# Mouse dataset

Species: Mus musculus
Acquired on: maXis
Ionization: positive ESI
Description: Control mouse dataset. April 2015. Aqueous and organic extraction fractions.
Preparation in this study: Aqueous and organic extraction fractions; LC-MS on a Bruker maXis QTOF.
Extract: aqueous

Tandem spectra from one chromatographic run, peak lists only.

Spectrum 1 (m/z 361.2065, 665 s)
| m/e | Int. |
| --- | --- |
| 124.9683 | 8.1 |
| 124.9906 | 8.1 |
| 172.9941 | 9.6 |
| 244.0894 | 7.8 |
| 257.0649 | 9.0 |
| 299.1489 | 8.1 |
| 319.1912 | 73.9 |
| 320.1941 | 19.8 |
| 333.9282 | 7.8 |
| 337.2045 | 100.0 |
| 338.2066 | 36.5 |
| 341.2011 | 16.7 |
| 355.2126 | 12.7 |
| 356.2261 | 11.4 |

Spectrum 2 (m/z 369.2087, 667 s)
| m/e | Int. |
| --- | --- |
| 105.0641 | 17.3 |
| 110.9760 | 17.2 |
| 193.0514 | 18.5 |
| 213.0775 | 15.6 |
| 233.0864 | 14.8 |
| 239.0974 | 16.4 |
| 261.1134 | 14.5 |
| 269.0984 | 14.4 |
| 303.1414 | 15.6 |
| 319.1932 | 14.5 |
| 325.2067 | 14.2 |
| 327.2148 | 14.5 |
| 337.2121 | 15.6 |
| 369.2088 | 100.0 |

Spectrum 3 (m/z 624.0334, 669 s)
| m/e | Int. |
| --- | --- |
| 329.9585 | 1.0 |
| 331.9547 | 1.9 |
| 351.9570 | 1.2 |
| 393.9702 | 3.3 |
| 413.9753 | 2.6 |
| 415.9734 | 1.2 |
| 455.9856 | 2.7 |
| 475.9936 | 3.3 |
| 477.9895 | 4.8 |
| 540.0057 | 12.9 |
| 541.0070 | 2.7 |
| 558.0159 | 3.6 |
| 622.0290 | 100.0 |
| 624.0337 | 2.5 |

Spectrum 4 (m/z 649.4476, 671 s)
| m/e | Int. |
| --- | --- |
| 263.1472 | 13.3 |
| 319.1871 | 13.3 |
| 320.1052 | 12.7 |
| 369.2081 | 100.0 |
| 369.2605 | 13.6 |
| 370.2097 | 27.1 |
| 413.0686 | 14.0 |
| 473.4243 | 14.0 |
| 489.2518 | 12.9 |
| 509.1675 | 14.4 |
| 518.3019 | 15.1 |
| 537.7741 | 13.8 |
| 583.6033 | 12.9 |
| 624.0117 | 14.2 |

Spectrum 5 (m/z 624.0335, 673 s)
| m/e | Int. |
| --- | --- |
| 331.9521 | 1.8 |
| 351.9626 | 1.4 |
| 393.9711 | 2.7 |
| 413.9768 | 2.4 |
| 415.9751 | 1.7 |
| 455.9848 | 2.6 |
| 475.9939 | 3.6 |
| 477.9888 | 5.1 |
| 478.9883 | 1.3 |
| 540.0063 | 12.4 |
| 541.0078 | 2.1 |
| 558.0146 | 4.8 |
| 622.0284 | 100.0 |
| 624.0327 | 2.3 |

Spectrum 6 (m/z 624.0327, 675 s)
| m/e | Int. |
| --- | --- |
| 331.9543 | 2.2 |
| 351.9610 | 2.2 |
| 393.9728 | 2.8 |
| 413.9774 | 1.9 |
| 415.9739 | 1.9 |
| 455.9832 | 2.8 |
| 457.9818 | 1.9 |
| 475.9951 | 2.8 |
| 477.9880 | 5.3 |
| 540.0062 | 14.1 |
| 541.0061 | 3.0 |
| 558.0161 | 5.4 |
| 622.0291 | 100.0 |
| 624.0294 | 2.6 |

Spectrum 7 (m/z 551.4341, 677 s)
| m/e | Int. |
| --- | --- |
| 93.0710 | 8.8 |
| 103.0704 | 9.2 |
| 257.2459 | 13.8 |
| 294.2288 | 11.2 |
| 295.1929 | 58.1 |
| 296.1980 | 15.4 |
| 313.2024 | 100.0 |
| 314.2107 | 12.8 |
| 315.2070 | 8.6 |
| 331.2169 | 65.2 |
| 332.2158 | 13.2 |
| 333.2174 | 13.5 |
| 411.3839 | 8.7 |
| 431.1449 | 9.1 |

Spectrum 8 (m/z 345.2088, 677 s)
| m/e | Int. |
| --- | --- |
| 110.9745 | 11.6 |
| 179.0805 | 6.3 |
| 191.0541 | 7.3 |
| 213.0759 | 6.8 |
| 223.1025 | 6.4 |
| 247.1014 | 8.8 |
| 254.1440 | 6.5 |
| 261.0999 | 8.1 |
| 283.1288 | 6.7 |
| 296.1939 | 8.7 |
| 302.2204 | 8.6 |
| 313.2066 | 9.7 |
| 314.1971 | 7.6 |
| 345.2073 | 100.0 |

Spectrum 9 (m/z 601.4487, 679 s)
| m/e | Int. |
| --- | --- |
| 109.0986 | 1.9 |
| 130.8769 | 1.8 |
| 165.0206 | 1.9 |
| 231.0748 | 1.8 |
| 301.2112 | 2.9 |
| 332.2236 | 1.9 |
| 345.2098 | 100.0 |
| 346.2128 | 26.6 |
| 347.2099 | 5.6 |
| 349.1979 | 2.9 |
| 363.2206 | 38.7 |
| 364.2220 | 9.2 |
| 365.2308 | 2.3 |
| 465.0226 | 1.7 |

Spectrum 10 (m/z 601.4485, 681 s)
| m/e | Int. |
| --- | --- |
| 85.9455 | 1.8 |
| 239.2391 | 3.8 |
| 301.2089 | 4.7 |
| 302.2115 | 2.3 |
| 305.1963 | 1.9 |
| 343.1921 | 2.8 |
| 345.2101 | 100.0 |
| 345.2752 | 1.8 |
| 346.2130 | 21.2 |
| 347.2108 | 7.5 |
| 363.2207 | 34.6 |
| 364.2257 | 9.0 |
| 366.2171 | 1.8 |
| 517.3242 | 3.1 |

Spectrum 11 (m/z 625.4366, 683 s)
| m/e | Int. |
| --- | --- |
| 333.9477 | 3.5 |
| 351.9627 | 3.7 |
| 369.2090 | 10.1 |
| 370.2133 | 3.9 |
| 387.2214 | 4.2 |
| 393.9724 | 7.1 |
| 413.9820 | 4.5 |
| 475.9929 | 5.3 |
| 477.9919 | 5.8 |
| 540.0035 | 18.4 |
| 541.0096 | 4.6 |
| 558.0195 | 6.0 |
| 622.0280 | 100.0 |
| 623.0311 | 48.0 |

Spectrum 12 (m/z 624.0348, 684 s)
| m/e | Int. |
| --- | --- |
| 351.9588 | 1.7 |
| 369.2099 | 2.4 |
| 393.9705 | 3.4 |
| 413.9736 | 2.3 |
| 415.9727 | 1.6 |
| 455.9882 | 2.5 |
| 457.9839 | 1.4 |
| 475.9960 | 2.7 |
| 477.9895 | 5.5 |
| 540.0064 | 12.3 |
| 541.0084 | 1.9 |
| 558.0149 | 4.0 |
| 622.0292 | 100.0 |
| 624.0336 | 3.2 |

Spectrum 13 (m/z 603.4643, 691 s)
| m/e | Int. |
| --- | --- |
| 241.8807 | 2.0 |
| 285.7640 | 2.1 |
| 317.8625 | 1.9 |
| 319.1909 | 2.4 |
| 321.2098 | 81.9 |
| 322.2128 | 15.9 |
| 323.2107 | 3.1 |
| 325.1946 | 2.6 |
| 339.2198 | 100.0 |
| 340.2245 | 33.5 |
| 341.2231 | 5.2 |
| 357.2304 | 30.5 |
| 358.2346 | 6.7 |
| 381.4642 | 2.2 |

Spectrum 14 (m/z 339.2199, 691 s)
| m/e | Int. |
| --- | --- |
| 98.9766 | 15.6 |
| 110.9724 | 10.9 |
| 125.0930 | 10.9 |
| 132.9930 | 11.1 |
| 155.0368 | 11.2 |
| 157.0181 | 13.4 |
| 170.9984 | 14.1 |
| 174.9859 | 16.0 |
| 185.0094 | 15.6 |
| 231.0882 | 11.7 |
| 321.2103 | 58.0 |
| 322.2159 | 16.8 |
| 335.1631 | 16.7 |
| 339.2215 | 100.0 |

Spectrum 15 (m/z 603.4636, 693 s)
| m/e | Int. |
| --- | --- |
| 321.2106 | 67.9 |
| 322.2126 | 14.2 |
| 323.2165 | 3.5 |
| 325.2066 | 1.7 |
| 339.2204 | 100.0 |
| 340.2230 | 21.9 |
| 341.2234 | 2.9 |
| 343.2159 | 1.1 |
| 357.2299 | 19.8 |
| 358.2349 | 6.7 |
| 359.2333 | 2.1 |

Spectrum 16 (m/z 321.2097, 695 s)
| m/e | Int. |
| --- | --- |
| 104.9979 | 6.7 |
| 110.9922 | 6.9 |
| 135.1159 | 18.3 |
| 149.1331 | 10.5 |
| 153.1284 | 6.7 |
| 163.1507 | 10.5 |
| 167.1458 | 9.7 |
| 204.0627 | 7.2 |
| 211.0500 | 6.6 |
| 211.1338 | 11.7 |
| 223.1023 | 10.8 |
| 247.2393 | 11.5 |
| 265.2551 | 11.0 |
| 321.2074 | 100.0 |

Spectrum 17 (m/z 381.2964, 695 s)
| m/e | Int. |
| --- | --- |
| 131.0005 | 62.7 |
| 153.0211 | 36.8 |
| 154.9992 | 32.9 |
| 167.0323 | 47.4 |
| 170.9937 | 83.8 |
| 172.9882 | 54.0 |
| 174.9887 | 67.1 |
| 184.9862 | 38.1 |
| 185.0100 | 100.0 |
| 187.0050 | 43.2 |
| 189.0058 | 83.2 |
| 199.0253 | 78.6 |
| 225.0459 | 36.1 |
| 339.2200 | 44.2 |

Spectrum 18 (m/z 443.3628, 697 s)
| m/e | Int. |
| --- | --- |
| 155.9996 | 10.3 |
| 174.1320 | 10.4 |
| 303.7307 | 12.0 |
| 320.0518 | 10.6 |
| 321.1714 | 13.9 |
| 321.2107 | 100.0 |
| 322.2126 | 19.7 |
| 323.2392 | 10.3 |
| 326.2173 | 10.1 |
| 339.2180 | 80.8 |
| 340.2255 | 28.2 |
| 357.2310 | 12.9 |
| 377.2441 | 10.3 |
| 441.3386 | 11.4 |

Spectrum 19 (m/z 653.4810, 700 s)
| m/e | Int. |
| --- | --- |
| 124.1133 | 3.0 |
| 238.0701 | 3.1 |
| 369.2034 | 3.0 |
| 369.6922 | 3.6 |
| 371.2257 | 100.0 |
| 372.2282 | 29.9 |
| 373.2351 | 7.0 |
| 389.2367 | 19.0 |
| 390.2323 | 5.6 |
| 404.2301 | 3.3 |
| 455.3186 | 3.1 |
| 491.8264 | 3.0 |
| 501.1521 | 3.8 |
| 620.3981 | 3.0 |

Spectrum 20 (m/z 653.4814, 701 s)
| m/e | Int. |
| --- | --- |
| 104.9969 | 6.5 |
| 243.0863 | 6.6 |
| 265.2513 | 6.9 |
| 315.0303 | 7.0 |
| 355.2541 | 9.6 |
| 371.2244 | 100.0 |
| 372.2257 | 34.4 |
| 373.2229 | 6.9 |
| 389.2356 | 42.0 |
| 390.2324 | 15.9 |
| 424.0542 | 6.8 |
| 584.8690 | 6.2 |
| 616.3105 | 6.5 |
| 624.1963 | 6.8 |

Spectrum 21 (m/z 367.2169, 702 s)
| m/e | Int. |
| --- | --- |
| 119.0834 | 11.8 |
| 139.0047 | 11.2 |
| 155.0219 | 11.2 |
| 187.0453 | 12.5 |
| 188.9309 | 11.4 |
| 321.2099 | 67.8 |
| 322.2095 | 15.1 |
| 324.2493 | 12.5 |
| 325.2017 | 13.0 |
| 337.2205 | 13.2 |
| 339.2187 | 100.0 |
| 340.2250 | 30.5 |
| 345.2274 | 18.4 |
| 357.2267 | 23.9 |

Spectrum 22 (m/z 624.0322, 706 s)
| m/e | Int. |
| --- | --- |
| 331.9547 | 2.1 |
| 333.9518 | 1.4 |
| 351.9604 | 1.7 |
| 393.9714 | 4.1 |
| 415.9695 | 2.2 |
| 455.9881 | 2.3 |
| 475.9937 | 4.1 |
| 477.9895 | 6.8 |
| 478.9852 | 1.4 |
| 540.0056 | 13.9 |
| 541.0033 | 2.4 |
| 558.0152 | 5.3 |
| 622.0282 | 100.0 |
| 624.0345 | 2.5 |

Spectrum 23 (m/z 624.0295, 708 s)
| m/e | Int. |
| --- | --- |
| 287.9492 | 1.4 |
| 331.9539 | 1.8 |
| 351.9600 | 1.5 |
| 393.9712 | 3.6 |
| 415.9723 | 2.1 |
| 455.9876 | 2.7 |
| 475.9936 | 3.4 |
| 477.9899 | 6.3 |
| 540.0050 | 13.5 |
| 541.0039 | 2.1 |
| 558.0170 | 4.7 |
| 559.0204 | 1.3 |
| 622.0289 | 100.0 |
| 624.0344 | 2.7 |

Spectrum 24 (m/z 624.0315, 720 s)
| m/e | Int. |
| --- | --- |
| 331.9522 | 2.4 |
| 353.9514 | 1.7 |
| 393.9691 | 4.7 |
| 413.9786 | 2.8 |
| 415.9727 | 2.4 |
| 455.9848 | 3.4 |
| 457.9851 | 1.8 |
| 475.9901 | 3.0 |
| 477.9871 | 6.3 |
| 540.0065 | 14.9 |
| 541.0078 | 2.2 |
| 558.0195 | 4.6 |
| 622.0286 | 100.0 |
| 624.0298 | 3.2 |

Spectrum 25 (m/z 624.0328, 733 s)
| m/e | Int. |
| --- | --- |
| 331.9517 | 2.6 |
| 351.9565 | 1.9 |
| 393.9711 | 3.8 |
| 413.9767 | 2.7 |
| 415.9698 | 2.2 |
| 455.9872 | 4.4 |
| 457.9800 | 2.0 |
| 475.9938 | 4.0 |
| 477.9889 | 6.1 |
| 540.0032 | 16.9 |
| 541.0105 | 2.5 |
| 558.0159 | 6.1 |
| 622.0287 | 100.0 |
| 624.0338 | 2.3 |

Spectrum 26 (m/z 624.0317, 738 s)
| m/e | Int. |
| --- | --- |
| 331.9529 | 1.7 |
| 351.9617 | 1.4 |
| 393.9721 | 4.2 |
| 395.9649 | 1.2 |
| 413.9781 | 2.4 |
| 415.9721 | 2.4 |
| 455.9859 | 3.6 |
| 475.9936 | 3.9 |
| 477.9894 | 4.1 |
| 540.0064 | 12.2 |
| 541.0072 | 2.2 |
| 558.0151 | 5.2 |
| 622.0292 | 100.0 |
| 624.0341 | 4.0 |

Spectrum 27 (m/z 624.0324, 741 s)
| m/e | Int. |
| --- | --- |
| 291.9364 | 1.2 |
| 349.9669 | 1.1 |
| 351.9546 | 1.1 |
| 393.9705 | 2.6 |
| 413.9760 | 1.1 |
| 415.9701 | 2.2 |
| 455.9897 | 2.7 |
| 475.9911 | 2.8 |
| 477.9900 | 5.5 |
| 540.0069 | 13.1 |
| 541.0060 | 1.2 |
| 558.0146 | 3.3 |
| 622.0287 | 100.0 |
| 624.0317 | 3.1 |

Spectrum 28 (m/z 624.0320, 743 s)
| m/e | Int. |
| --- | --- |
| 289.9443 | 1.4 |
| 331.9527 | 2.1 |
| 351.9558 | 1.3 |
| 393.9719 | 3.2 |
| 413.9796 | 1.8 |
| 415.9724 | 1.6 |
| 455.9868 | 2.9 |
| 475.9959 | 2.4 |
| 477.9896 | 5.7 |
| 540.0044 | 11.5 |
| 541.0089 | 1.2 |
| 558.0145 | 4.9 |
| 622.0285 | 100.0 |
| 624.0309 | 3.2 |

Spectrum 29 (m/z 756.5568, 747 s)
| m/e | Int. |
| --- | --- |
| 125.0017 | 4.8 |
| 164.1295 | 4.8 |
| 184.0730 | 9.2 |
| 186.0737 | 4.6 |
| 192.9431 | 4.5 |
| 203.1795 | 4.5 |
| 217.9841 | 4.5 |
| 323.6939 | 5.9 |
| 372.8413 | 5.2 |
| 394.8064 | 4.8 |
| 476.6606 | 4.5 |
| 512.0144 | 5.0 |
| 516.9891 | 4.6 |
| 756.5601 | 100.0 |

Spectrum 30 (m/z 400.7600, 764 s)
| m/e | Int. |
| --- | --- |
| 115.9636 | 12.0 |
| 117.9580 | 10.7 |
| 118.9564 | 8.3 |
| 124.9999 | 10.3 |
| 131.9738 | 12.0 |
| 166.0295 | 7.8 |
| 167.0459 | 8.0 |
| 168.0100 | 15.0 |
| 184.0737 | 100.0 |
| 194.0461 | 7.6 |
| 259.9992 | 11.4 |
| 270.0167 | 10.0 |
| 294.1502 | 10.0 |
| 369.7354 | 9.9 |

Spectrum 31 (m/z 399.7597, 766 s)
| m/e | Int. |
| --- | --- |
| 124.9981 | 20.0 |
| 136.9335 | 11.4 |
| 170.0099 | 13.4 |
| 182.0121 | 12.2 |
| 184.0724 | 100.0 |
| 221.0814 | 11.4 |
| 224.0557 | 14.5 |
| 254.9948 | 11.9 |
| 257.7355 | 13.5 |
| 264.2645 | 12.0 |
| 287.1483 | 18.9 |
| 327.9869 | 18.9 |
| 331.9673 | 14.4 |
| 388.2615 | 13.2 |

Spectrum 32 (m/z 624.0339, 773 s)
| m/e | Int. |
| --- | --- |
| 269.9401 | 1.8 |
| 331.9529 | 1.9 |
| 351.9589 | 1.7 |
| 393.9721 | 3.1 |
| 413.9748 | 2.1 |
| 415.9755 | 2.2 |
| 455.9901 | 3.8 |
| 475.9915 | 3.9 |
| 477.9870 | 5.6 |
| 540.0052 | 15.8 |
| 541.0067 | 2.1 |
| 558.0146 | 6.3 |
| 622.0280 | 100.0 |
| 624.0272 | 3.9 |

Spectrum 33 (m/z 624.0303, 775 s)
| m/e | Int. |
| --- | --- |
| 269.9359 | 1.4 |
| 331.9522 | 1.9 |
| 351.9564 | 2.3 |
| 393.9695 | 3.6 |
| 413.9803 | 3.4 |
| 415.9724 | 2.9 |
| 455.9862 | 4.0 |
| 475.9895 | 2.6 |
| 477.9891 | 8.0 |
| 540.0040 | 14.9 |
| 541.0107 | 1.5 |
| 558.0197 | 5.3 |
| 622.0289 | 100.0 |
| 624.0343 | 3.4 |

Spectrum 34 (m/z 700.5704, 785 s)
| m/e | Int. |
| --- | --- |
| 141.9390 | 6.4 |
| 184.0037 | 6.7 |
| 184.0722 | 100.0 |
| 186.1264 | 7.7 |
| 190.1609 | 7.2 |
| 236.2403 | 6.6 |
| 264.2680 | 14.0 |
| 282.2806 | 7.7 |
| 308.3124 | 6.5 |
| 355.9216 | 7.0 |
| 421.2064 | 6.6 |
| 491.5086 | 6.3 |
| 520.5040 | 13.8 |
| 698.4317 | 10.0 |

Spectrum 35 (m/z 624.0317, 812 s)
| m/e | Int. |
| --- | --- |
| 291.9369 | 1.4 |
| 331.9526 | 1.5 |
| 353.9532 | 1.7 |
| 393.9721 | 2.2 |
| 413.9764 | 1.8 |
| 415.9741 | 2.3 |
| 455.9878 | 3.0 |
| 475.9949 | 2.6 |
| 477.9886 | 3.8 |
| 540.0044 | 10.7 |
| 541.0116 | 2.5 |
| 558.0170 | 5.9 |
| 622.0295 | 100.0 |
| 624.0338 | 2.8 |

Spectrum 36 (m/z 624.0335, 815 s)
| m/e | Int. |
| --- | --- |
| 311.9514 | 1.2 |
| 351.9547 | 1.6 |
| 393.9699 | 4.0 |
| 413.9818 | 2.7 |
| 415.9743 | 2.8 |
| 455.9857 | 2.5 |
| 457.9800 | 1.2 |
| 475.9959 | 2.9 |
| 477.9891 | 5.9 |
| 540.0039 | 12.0 |
| 541.0141 | 1.6 |
| 558.0142 | 3.8 |
| 622.0284 | 100.0 |
| 624.0308 | 2.7 |

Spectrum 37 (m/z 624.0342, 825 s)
| m/e | Int. |
| --- | --- |
| 331.9552 | 1.5 |
| 351.9631 | 1.5 |
| 393.9695 | 2.7 |
| 413.9774 | 2.6 |
| 415.9709 | 2.1 |
| 455.9921 | 2.3 |
| 457.9826 | 1.2 |
| 475.9910 | 3.4 |
| 477.9882 | 5.2 |
| 540.0043 | 13.9 |
| 541.0078 | 2.3 |
| 558.0142 | 4.9 |
| 622.0283 | 100.0 |
| 624.0342 | 2.6 |

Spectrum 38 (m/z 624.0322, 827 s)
| m/e | Int. |
| --- | --- |
| 289.9434 | 1.1 |
| 331.9568 | 2.0 |
| 351.9596 | 1.1 |
| 393.9721 | 3.2 |
| 413.9752 | 2.1 |
| 415.9751 | 1.2 |
| 455.9872 | 2.2 |
| 475.9970 | 3.5 |
| 477.9873 | 5.3 |
| 540.0063 | 12.4 |
| 541.0087 | 1.6 |
| 558.0133 | 4.1 |
| 622.0289 | 100.0 |
| 624.0318 | 2.7 |

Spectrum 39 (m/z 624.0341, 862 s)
| m/e | Int. |
| --- | --- |
| 245.9380 | 1.3 |
| 331.9561 | 1.8 |
| 351.9605 | 2.5 |
| 393.9726 | 2.7 |
| 413.9799 | 2.9 |
| 415.9760 | 1.5 |
| 455.9876 | 3.2 |
| 475.9937 | 3.1 |
| 477.9922 | 7.1 |
| 540.0041 | 13.8 |
| 541.0029 | 1.7 |
| 558.0223 | 5.6 |
| 622.0294 | 100.0 |
| 624.0314 | 2.5 |

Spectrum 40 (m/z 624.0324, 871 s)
| m/e | Int. |
| --- | --- |
| 290.9273 | 2.4 |
| 329.9599 | 2.1 |
| 331.9521 | 2.4 |
| 353.9549 | 2.1 |
| 393.9716 | 2.9 |
| 415.9771 | 2.0 |
| 455.9868 | 3.3 |
| 475.9891 | 3.1 |
| 477.9929 | 4.5 |
| 540.0046 | 11.1 |
| 541.0093 | 2.0 |
| 558.0173 | 4.6 |
| 622.0272 | 100.0 |
| 624.0387 | 3.4 |

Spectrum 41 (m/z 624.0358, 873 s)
| m/e | Int. |
| --- | --- |
| 125.9900 | 1.7 |
| 267.9421 | 1.7 |
| 393.9727 | 4.3 |
| 415.9727 | 3.3 |
| 455.9903 | 4.3 |
| 475.9924 | 3.4 |
| 476.9857 | 1.6 |
| 477.9898 | 3.7 |
| 478.9814 | 1.5 |
| 540.0052 | 17.7 |
| 541.0110 | 3.1 |
| 558.0126 | 4.2 |
| 622.0281 | 100.0 |
| 624.0327 | 3.8 |

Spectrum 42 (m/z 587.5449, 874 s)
| m/e | Int. |
| --- | --- |
| 165.9243 | 6.4 |
| 180.1902 | 11.4 |
| 200.9559 | 6.5 |
| 218.9287 | 4.8 |
| 299.3177 | 6.0 |
| 326.2053 | 4.9 |
| 345.0573 | 6.0 |
| 381.0173 | 6.5 |
| 386.1859 | 5.0 |
| 417.0546 | 6.1 |
| 442.3328 | 7.4 |
| 491.2043 | 5.5 |
| 586.0416 | 5.0 |
| 587.5425 | 100.0 |

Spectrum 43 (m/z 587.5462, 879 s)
| m/e | Int. |
| --- | --- |
| 107.9624 | 7.0 |
| 148.9399 | 11.0 |
| 174.0535 | 6.2 |
| 216.9133 | 10.3 |
| 218.9111 | 8.7 |
| 265.9767 | 9.5 |
| 315.8646 | 6.2 |
| 352.8086 | 6.5 |
| 364.9026 | 6.2 |
| 396.9807 | 6.1 |
| 472.8102 | 6.2 |
| 512.9384 | 6.4 |
| 558.0362 | 6.7 |
| 587.5466 | 100.0 |

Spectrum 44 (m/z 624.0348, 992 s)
| m/e | Int. |
| --- | --- |
| 331.9544 | 2.4 |
| 351.9587 | 1.8 |
| 393.9700 | 3.1 |
| 395.9654 | 1.3 |
| 413.9757 | 2.0 |
| 415.9737 | 2.4 |
| 455.9865 | 4.5 |
| 475.9905 | 3.7 |
| 477.9875 | 7.1 |
| 540.0040 | 16.6 |
| 541.0083 | 1.8 |
| 558.0173 | 6.9 |
| 622.0284 | 100.0 |
| 624.0331 | 3.9 |

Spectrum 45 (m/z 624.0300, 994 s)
| m/e | Int. |
| --- | --- |
| 289.9424 | 1.3 |
| 331.9548 | 2.0 |
| 351.9604 | 1.2 |
| 393.9688 | 3.6 |
| 413.9767 | 2.2 |
| 415.9679 | 1.8 |
| 455.9869 | 3.8 |
| 475.9927 | 2.5 |
| 477.9878 | 5.0 |
| 540.0056 | 13.6 |
| 541.0094 | 2.6 |
| 558.0154 | 5.3 |
| 622.0288 | 100.0 |
| 624.0341 | 3.2 |

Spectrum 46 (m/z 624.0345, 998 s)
| m/e | Int. |
| --- | --- |
| 269.9380 | 1.5 |
| 289.9428 | 1.1 |
| 331.9559 | 1.7 |
| 393.9705 | 3.3 |
| 413.9753 | 2.0 |
| 415.9720 | 2.1 |
| 455.9858 | 2.5 |
| 475.9892 | 2.9 |
| 477.9885 | 5.4 |
| 540.0059 | 14.0 |
| 541.0089 | 2.2 |
| 558.0134 | 3.8 |
| 622.0283 | 100.0 |
| 624.0306 | 3.3 |

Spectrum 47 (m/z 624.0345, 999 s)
| m/e | Int. |
| --- | --- |
| 289.9418 | 1.4 |
| 331.9522 | 1.8 |
| 351.9605 | 1.5 |
| 393.9698 | 2.5 |
| 413.9751 | 2.0 |
| 415.9740 | 2.0 |
| 455.9872 | 2.6 |
| 475.9917 | 2.8 |
| 477.9885 | 4.6 |
| 540.0049 | 13.2 |
| 541.0073 | 1.3 |
| 558.0138 | 4.3 |
| 622.0280 | 100.0 |
| 624.0309 | 3.1 |

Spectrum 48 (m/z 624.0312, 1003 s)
| m/e | Int. |
| --- | --- |
| 331.9521 | 1.3 |
| 393.9687 | 2.4 |
| 413.9756 | 2.0 |
| 415.9725 | 2.4 |
| 455.9856 | 2.5 |
| 475.9928 | 2.4 |
| 477.9874 | 4.4 |
| 540.0044 | 11.7 |
| 541.0083 | 2.0 |
| 558.0161 | 4.9 |
| 622.0288 | 100.0 |
| 624.0286 | 2.9 |

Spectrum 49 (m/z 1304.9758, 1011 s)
| m/e | Int. |
| --- | --- |
| 622.0266 | 25.9 |
| 683.9527 | 24.1 |
| 685.9406 | 12.2 |
| 701.9547 | 100.0 |
| 702.9600 | 22.2 |
| 703.9558 | 40.6 |
| 704.9763 | 11.5 |
| 705.9738 | 11.2 |
| 711.9587 | 24.3 |
| 712.9504 | 13.6 |
| 845.6165 | 14.0 |
| 1039.2827 | 14.9 |
| 1272.5397 | 16.0 |
| 1304.9724 | 26.1 |

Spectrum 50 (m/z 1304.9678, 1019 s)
| m/e | Int. |
| --- | --- |
| 622.0195 | 16.2 |
| 681.9658 | 16.6 |
| 683.9455 | 19.0 |
| 686.9503 | 10.8 |
| 701.9555 | 100.0 |
| 702.9615 | 16.8 |
| 703.9623 | 43.2 |
| 704.9424 | 10.9 |
| 704.9708 | 12.0 |
| 705.9945 | 11.2 |
| 711.9632 | 20.5 |
| 713.9622 | 27.3 |
| 954.5334 | 10.5 |
| 1304.9749 | 33.0 |

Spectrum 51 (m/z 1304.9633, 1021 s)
| m/e | Int. |
| --- | --- |
| 602.0247 | 10.7 |
| 622.0460 | 14.7 |
| 623.0397 | 10.7 |
| 683.9585 | 28.5 |
| 684.9450 | 14.2 |
| 685.7823 | 9.6 |
| 701.9570 | 100.0 |
| 702.9644 | 19.2 |
| 703.9581 | 47.9 |
| 704.9667 | 14.4 |
| 711.9438 | 20.7 |
| 712.9548 | 12.3 |
| 714.9474 | 11.0 |
| 1304.9696 | 12.8 |
